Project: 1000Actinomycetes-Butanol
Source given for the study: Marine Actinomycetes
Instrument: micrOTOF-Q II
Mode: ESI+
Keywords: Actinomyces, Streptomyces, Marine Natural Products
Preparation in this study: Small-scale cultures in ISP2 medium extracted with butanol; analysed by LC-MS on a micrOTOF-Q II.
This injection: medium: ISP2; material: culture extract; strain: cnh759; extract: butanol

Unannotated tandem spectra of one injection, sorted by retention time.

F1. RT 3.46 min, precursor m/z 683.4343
MZ = 683.4307 681.7525 597.3234 681.3939 680.4515
Abundance = 100 3 3 2 2

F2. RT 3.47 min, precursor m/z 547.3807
MZ = 529.4800 528.4720
Abundance = 100 85

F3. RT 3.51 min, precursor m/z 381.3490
MZ = 381.3470 335.3424 250.2527
Abundance = 100 10 5

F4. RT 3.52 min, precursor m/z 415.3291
MZ = 415.3300 369.3175 370.3336 250.2566 397.3223
Abundance = 100 7 3 2 2

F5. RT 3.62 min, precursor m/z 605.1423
MZ = 605.1387 549.0770 172.1138 434.0294 493.0106 204.0866 306.8961
Abundance = 100 5 3 3 3 3 3

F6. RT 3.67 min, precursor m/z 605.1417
MZ = 605.1389 306.8969 549.0796
Abundance = 100 5 4

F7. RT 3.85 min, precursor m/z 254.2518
MZ = 254.2494 236.2393
Abundance = 100 1

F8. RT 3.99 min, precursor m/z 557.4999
MZ = 288.2336 290.2451 286.2218 287.2231 291.2478 289.2377 555.3414 292.2501
Abundance = 100 99 59 42 20 19 4 3

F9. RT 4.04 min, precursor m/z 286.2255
MZ = 286.2232 236.2389 268.2122 237.2408 212.2362 269.2061 234.2211
Abundance = 100 7 4 1 1 1 1

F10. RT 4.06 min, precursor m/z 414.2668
MZ = 322.2208 304.2093 323.2216 340.2339 412.2799 324.2208 396.2574 266.1607 224.1102 252.1414 305.2088 341.2301
Abundance = 100 30 22 19 16 12 11 9 7 7 5 5

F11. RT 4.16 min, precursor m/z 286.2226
MZ = 286.2220 236.2395 268.2099
Abundance = 100 10 3

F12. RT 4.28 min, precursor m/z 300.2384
MZ = 300.2369 250.2536 282.2269 226.2542
Abundance = 100 9 2 1
